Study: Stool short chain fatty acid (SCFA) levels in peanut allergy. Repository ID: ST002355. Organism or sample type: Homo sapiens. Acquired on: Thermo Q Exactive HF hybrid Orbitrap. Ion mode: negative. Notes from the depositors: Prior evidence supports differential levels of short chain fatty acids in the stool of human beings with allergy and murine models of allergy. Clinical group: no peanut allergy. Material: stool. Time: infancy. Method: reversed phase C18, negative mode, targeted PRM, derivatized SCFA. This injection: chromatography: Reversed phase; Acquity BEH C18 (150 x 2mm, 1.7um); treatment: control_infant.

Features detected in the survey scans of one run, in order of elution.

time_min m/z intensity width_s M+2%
7.32 310.156 1.2e4 4 -
7.32 390.943 9.3e3 4 -
7.32 385.938 8.4e3 11 -
7.32 363.977 8.0e3 3 -
7.32 176.816 7.6e3 23 -
7.32 402.053 6.4e3 2 -
7.32 240.924 6.4e3 3 -
7.32 200.997 6.3e3 3 -
7.32 267.075 1.5e4 4 -
7.32 344.125 1.3e4 25 -
7.32 364.055 8.7e3 4 -
7.32 189.870 8.5e3 9 -
7.32 366.964 7.0e3 2 -
7.32 324.942 6.3e3 20 -
7.33 215.009 2.9e4 1 -
7.33 364.966 2.6e4 5 -
7.33 179.045 2.0e4 3 -
7.33 265.148 7.2e3 6 -
7.34 207.918 7.7e3 21 -
7.34 397.130 1.9e4 10 -
7.34 298.017 1.2e4 3 -
7.34 160.914 1.1e4 2 -
7.34 321.077 9.1e3 25 -
7.34 373.169 7.4e3 6 -
7.34 247.890 7.3e3 8 -
7.34 217.107 6.8e3 4 -
7.35 323.039 1.8e4 3 -
7.35 369.137 7.7e3 26 -
7.35 200.940 6.8e3 9 -
7.35 312.885 7.1e3 6 -
7.36 293.125 1.9e4 3 -
7.36 229.144 1.3e4 27 -
7.36 250.144 1.1e4 56 -
7.36 310.104 7.7e3 3 -
7.36 311.082 6.6e3 2 -
7.36 356.940 6.6e3 3 -
7.36 426.848 6.4e3 6 -
7.36 356.121 6.7e3 1 -
7.37 209.012 7.0e3 7 -
7.38 362.172 1.9e4 3 -
7.38 238.889 7.4e3 20 -
7.38 185.042 1.0e4 47 -
7.38 154.945 8.1e3 21 -
7.38 169.833 7.7e3 42 -
7.38 152.882 6.4e3 3 -
7.38 160.914 1.3e4 1 -
7.39 350.923 7.5e3 29 -
7.39 366.930 6.9e3 11 -
7.39 334.118 1.2e4 3 -
7.39 180.930 8.5e3 2 -
7.39 337.889 7.4e3 13 -
7.40 364.132 1.4e4 3 -
7.41 233.067 2.3e4 2 -
7.41 279.073 7.9e3 2 -
7.41 198.922 6.5e3 8 -
7.41 267.886 6.7e3 32 -
7.41 433.836 6.6e3 7 -
7.41 329.160 6.4e3 4 -
7.42 195.060 7.1e3 6 -
7.42 187.060 6.4e3 5 -
7.42 160.914 1.4e4 3 -
7.42 245.139 1.1e4 10 -
7.42 285.116 9.9e3 7 -
7.42 327.058 7.5e3 2 -
7.42 227.053 7.1e3 2 -
7.43 411.854 7.6e3 36 -
7.43 235.861 7.2e3 4 -
7.43 293.125 2.9e4 3 -
7.43 340.022 1.5e4 2 -
7.43 264.062 1.1e4 3 -
7.43 356.121 9.7e3 2 -
7.43 263.889 8.4e3 15 -
7.43 331.139 7.5e3 3 -
7.44 215.009 2.2e4 1 -
7.44 389.179 1.1e4 15 -
7.44 242.874 8.4e3 7 -
7.44 164.045 6.7e3 4 -
7.44 171.940 6.7e3 10 -
7.45 310.104 1.3e4 2 -
7.45 183.914 7.0e3 13 -
7.45 160.914 1.3e4 1 -
7.46 181.931 8.8e3 37 -
7.46 243.087 7.4e3 9 -
7.46 174.996 1.8e4 13 -
7.46 237.897 8.7e3 23 -
7.46 179.034 7.1e3 7 -
7.46 323.900 6.9e3 10 -
7.46 265.927 6.8e3 5 -
7.46 312.885 6.7e3 5 -
7.47 235.990 8.3e3 27 -
7.47 178.025 2.1e4 3 -
7.47 388.093 9.6e3 2 -
7.47 265.910 7.1e3 10 -
7.47 189.870 6.5e3 13 -
7.47 197.807 6.3e3 7 -
7.48 160.914 1.5e4 3 -
7.48 177.905 7.2e3 11 -
7.48 204.966 7.1e3 3 -
7.48 365.160 1.1e4 6 -
7.48 166.013 8.3e3 12 -
7.49 285.134 6.6e3 8 -
7.50 174.914 1.5e4 5 -
7.50 180.929 1.0e4 5 -
7.50 167.836 9.3e3 62 -
7.50 387.876 7.2e3 5 -
7.50 328.060 7.4e3 2 -
7.50 247.890 6.9e3 14 -
7.50 187.013 6.5e3 7 -
7.51 283.101 1.7e4 19 -
7.51 207.918 6.4e3 13 -
7.51 316.874 6.3e3 23 -
7.52 249.918 7.2e3 5 -
7.52 444.891 7.2e3 7 -
7.52 322.195 1.0e4 18 -
7.52 432.865 7.8e3 21 -
7.52 393.893 6.6e3 2 -
7.53 322.060 9.4e3 3 -
7.53 189.076 7.0e3 9 -
7.53 234.157 6.5e3 4 -
7.54 349.079 2.1e4 3 -
7.54 354.070 1.0e4 2 -
7.54 244.960 7.1e3 16 -
7.55 424.911 6.3e3 15 -
7.55 180.929 1.1e4 10 -
7.55 373.905 7.1e3 11 -
7.55 352.912 6.5e3 16 -
7.56 209.012 6.8e3 5 -
7.56 315.877 6.5e3 11 -
7.56 385.132 7.3e3 21 -
7.56 155.873 6.5e3 4 -
7.57 203.147 9.0e3 4 -
7.57 355.854 6.7e3 2 -
7.57 160.934 6.9e3 11 -
7.57 259.013 6.6e3 6 -
7.57 269.085 6.4e3 10 -
7.58 259.118 2.3e4 19 -
7.58 192.066 9.8e3 26 -
7.58 426.848 6.7e3 15 -
7.58 208.036 8.1e3 2 -
7.58 236.103 6.5e3 12 -
7.59 376.167 7.1e3 1 -
7.60 160.914 1.3e4 2 -
7.60 175.060 8.3e3 21 -
7.60 200.940 6.7e3 3 -
7.60 168.948 7.3e3 14 -
7.61 323.900 6.5e3 4 -
7.61 215.067 6.3e3 17 -
7.61 228.993 1.3e4 60 -
7.62 197.807 6.7e3 2 -
7.62 283.118 6.4e3 11 -
7.62 269.097 1.3e4 3 -
7.62 207.918 6.9e3 12 -
7.62 206.056 6.7e3 2 -
7.62 207.975 7.4e3 7 -
7.62 419.095 6.7e3 2 -
7.63 266.078 2.8e4 3 -
7.63 231.160 7.2e3 3 -
7.63 234.157 6.7e3 4 -
7.64 328.130 8.0e3 13 -
7.64 274.960 6.5e3 7 -
7.64 225.915 6.8e3 6 -
7.64 386.862 6.7e3 16 -
7.65 153.867 7.6e3 15 -
7.65 242.875 8.2e3 8 -
7.65 312.885 7.4e3 26 -
7.65 179.034 7.2e3 13 -
7.65 173.044 6.4e3 11 -
7.66 160.914 1.4e4 3 -
7.66 209.012 7.2e3 22 -
7.66 313.880 6.9e3 8 -
7.67 187.060 7.4e3 22 -
7.67 183.913 6.6e3 6 -
7.67 227.128 6.3e3 5 -
7.67 280.938 6.7e3 2 -
7.67 349.129 6.6e3 2 -
7.68 162.018 8.5e3 28 -
7.69 174.996 1.8e4 3 -
7.69 267.848 1.4e4 65 -
7.69 219.862 7.5e3 33 -
7.70 400.909 8.8e3 42 -
7.70 263.889 8.0e3 18 -
7.70 256.895 7.4e3 19 -
7.70 201.076 7.3e3 12 -
7.70 395.114 7.2e3 8 -
7.70 200.128 7.0e3 26 -
7.71 318.952 6.6e3 6 -
7.71 160.914 1.1e4 2 -
7.71 198.922 7.5e3 16 -
7.72 324.942 7.3e3 17 -
7.72 176.816 6.9e3 2 -
7.72 350.923 6.6e3 13 -
7.72 177.905 6.6e3 22 -
7.72 189.870 6.6e3 16 -
7.72 237.955 6.5e3 11 -
7.72 311.150 1.2e4 8 -
7.72 255.123 6.8e3 20 -
7.72 323.900 6.5e3 7 -
7.73 316.093 1.4e4 3 -
7.73 287.044 1.6e4 3 -
7.73 174.997 1.2e4 6 -
7.73 315.863 7.0e3 8 -
7.73 200.997 6.4e3 6 -
7.74 223.028 1.1e4 3 -
7.74 297.080 2.2e4 14 -
7.74 241.038 1.1e4 3 -
7.74 313.880 6.4e3 19 -
7.75 201.905 1.4e4 47 -
7.75 266.078 1.1e4 4 -
7.75 215.067 6.5e3 9 -
7.75 171.102 1.4e4 32 -
7.75 356.940 7.8e3 9 -
7.75 160.914 1.1e4 3 -
7.75 235.861 8.0e3 32 -
7.76 174.914 1.9e4 17 -
7.76 168.029 1.1e4 27 -
7.76 283.068 7.7e3 3 -
7.76 279.954 7.7e3 11 -
7.76 417.924 6.4e3 2 -
7.76 432.865 8.1e3 7 -
7.76 366.930 7.1e3 4 -
7.77 190.946 9.3e3 65 -
7.77 241.108 8.5e3 47 -
7.77 213.037 6.5e3 9 -
7.77 189.112 8.5e3 24 -
7.77 202.960 7.7e3 37 -
7.77 267.886 7.4e3 25 -
7.77 193.050 6.9e3 18 -
7.77 249.918 6.5e3 15 -
7.78 215.009 2.6e4 2 -
7.78 386.862 6.8e3 9 -
7.78 345.864 6.3e3 8 -
7.78 289.093 1.7e4 17 -
7.78 257.819 1.3e4 64 -
7.79 257.139 1.6e4 29 -
7.79 272.067 8.1e3 2 -
7.79 175.060 8.2e3 2 -
7.79 355.855 7.2e3 4 -
7.79 373.905 6.8e3 17 -
7.81 160.914 1.3e4 5 -
7.81 284.886 6.7e3 18 -
7.81 201.076 6.7e3 15 -
7.81 210.983 6.5e3 12 -
7.82 182.988 1.7e4 34 -
7.82 225.915 8.9e3 19 -
7.82 182.896 7.3e3 7 -
7.82 411.109 6.8e3 7 -
7.82 333.913 6.7e3 2 -
7.83 347.066 1.3e4 3 -
7.83 365.177 1.3e4 3 -
7.83 391.896 1.1e4 65 -
7.83 338.158 1.0e4 3 -
7.83 168.948 7.7e3 24 -
7.83 315.094 2.2e4 3 -
7.83 185.968 8.8e3 3 -
7.83 301.175 7.3e3 2 -
7.83 190.887 6.6e3 12 -
7.83 348.989 7.0e3 1 -
7.83 433.836 6.8e3 10 -
7.84 320.086 1.4e4 3 -
7.84 288.075 9.3e3 5 -
7.84 247.890 7.4e3 12 -
7.85 329.106 2.7e4 8 -
7.85 238.889 7.0e3 5 -
7.86 221.902 1.1e4 66 -
7.86 400.909 9.4e3 3 -
7.86 367.176 7.7e3 5 -
7.86 313.165 7.3e3 8 -
7.86 227.053 6.5e3 12 -
7.86 240.924 6.3e3 4 -
7.87 273.923 6.3e3 3 -
7.87 339.127 1.5e4 10 -
7.87 242.874 9.9e3 16 -
7.87 425.125 9.2e3 17 -
7.87 426.848 7.6e3 15 -
7.88 286.079 1.0e4 3 -
7.88 296.108 3.0e4 3 -
7.88 313.098 1.8e4 3 -
7.88 360.087 7.6e3 1 -
7.89 280.094 1.1e4 4 -
7.89 162.018 7.9e3 10 -
7.90 160.914 1.4e4 6 -
7.90 273.063 1.2e4 3 -
7.90 312.935 7.9e3 58 -
7.90 319.889 7.4e3 31 -
7.91 341.106 1.5e4 15 -
7.91 283.060 1.1e4 3 -
7.91 358.177 8.0e3 5 -
7.91 160.892 6.4e3 4 -
7.91 310.079 1.9e4 3 -
7.91 298.129 1.4e4 13 -
7.91 328.130 1.3e4 10 -
7.91 395.114 1.1e4 9 -
7.91 165.929 7.3e3 28 -
7.91 237.897 6.6e3 5 -
7.92 293.089 2.8e4 3 -
7.92 239.053 6.5e3 4 -
7.92 171.940 7.4e3 3 -
7.93 285.080 8.3e3 9 -
7.93 329.838 6.9e3 13 -
7.93 196.921 7.9e3 47 -
7.93 424.911 6.5e3 9 -
7.94 308.890 9.0e3 3 -
7.94 369.860 7.6e3 4 -
7.94 175.060 6.9e3 5 -
7.94 236.103 6.9e3 5 -
7.94 240.910 6.5e3 10 -
7.95 223.091 1.3e4 3 -
7.95 184.024 1.3e4 2 -
7.95 266.994 7.1e3 33 -
7.95 255.123 6.7e3 2 -
7.95 175.992 1.5e4 3 -
7.96 206.006 1.5e4 3 -
7.96 291.082 1.2e4 10 -
7.96 229.071 8.8e3 8 -
7.96 266.947 1.5e4 3 -
7.96 249.074 6.8e3 5 -
7.97 325.165 1.2e4 6 -
7.97 325.111 1.9e4 14 -
7.97 386.862 6.5e3 3 -
7.98 220.072 1.6e4 3 -
7.98 314.055 1.4e4 3 -
7.98 227.128 6.7e3 11 -
7.98 411.109 6.5e3 7 -
7.98 210.983 6.4e3 5 -
7.98 309.856 6.3e3 2 -
7.98 299.095 2.5e4 6 -
7.98 357.101 9.2e3 6 -
7.99 164.045 6.4e3 8 -
7.99 235.989 8.4e3 14 -
8.00 174.996 1.7e4 16 -
8.00 181.015 1.0e4 15 -
8.00 160.934 8.0e3 21 -
8.00 342.146 7.7e3 15 -
8.00 369.861 6.6e3 3 -
8.01 430.928 7.2e3 12 -
8.01 259.013 6.6e3 4 -
8.01 191.027 6.4e3 2 -
8.01 323.078 1.2e4 2 -
8.01 320.886 7.2e3 2 -
8.02 248.067 9.2e3 2 -
8.02 176.816 7.5e3 3 -
8.02 229.132 2.3e4 3 -
8.02 371.153 1.2e4 12 -
8.02 297.116 9.7e3 3 -
8.02 341.160 7.4e3 5 -
8.02 350.923 6.6e3 12 -
8.03 317.892 1.6e4 67 -
8.03 159.101 1.4e4 15 -
8.03 300.099 1.1e4 3 -
8.03 432.865 8.5e3 10 -
8.04 250.887 1.9e4 9 -
8.04 320.890 1.7e4 43 -
8.04 325.993 9.7e3 2 -
8.04 169.049 6.5e3 7 -
8.05 335.093 1.8e4 2 -
8.06 176.951 2.4e4 3 -
8.06 379.921 2.1e4 5 -
8.06 396.891 2.1e4 34 -
8.06 273.134 1.8e4 2 -
8.06 411.145 3.0e4 5 -
8.06 329.027 2.9e4 4 -
8.06 182.100 2.8e4 3 -
8.06 339.087 2.7e4 5 -
8.06 401.027 2.6e4 5 -
8.06 182.976 2.5e4 13 -
8.06 263.005 2.2e4 4 -
8.06 174.914 2.1e4 8 -
8.06 376.903 1.9e4 4 -
8.06 343.867 1.9e4 24 -
8.06 332.922 1.9e4 6 -
8.06 361.997 1.8e4 4 -
8.06 364.877 1.7e4 5 -
8.06 325.032 1.5e4 5 -
8.07 255.921 2.7e4 262 -
8.07 263.157 2.4e4 3 -
8.07 323.005 2.3e4 4 -
8.07 152.045 2.2e4 2 -
8.07 213.022 2.0e4 13 -
8.07 282.936 2.0e4 5 -
8.08 174.997 2.2e4 3 -
8.08 362.940 3.0e4 10 -
8.08 395.908 2.6e4 72 -
8.08 395.019 2.2e4 5 -
8.08 436.021 1.9e4 4 -
8.09 344.161 2.8e4 15 -
8.09 209.111 2.5e4 3 -
8.10 218.981 1.9e4 3 -
8.10 355.122 1.0e4 4 -
8.10 323.909 2.5e4 206 -
8.10 433.871 2.1e4 2 -
8.10 379.083 1.4e4 5 -
8.10 343.867 1.9e4 11 -
8.10 277.876 1.6e4 5 -
8.11 292.986 1.1e4 3 -
8.11 245.160 9.5e3 3 -
8.11 320.890 1.8e4 4 -
8.11 229.071 1.4e4 2 -
8.11 309.879 1.4e4 4 -
8.11 363.869 1.3e4 3 -
8.11 318.874 1.0e4 2 -
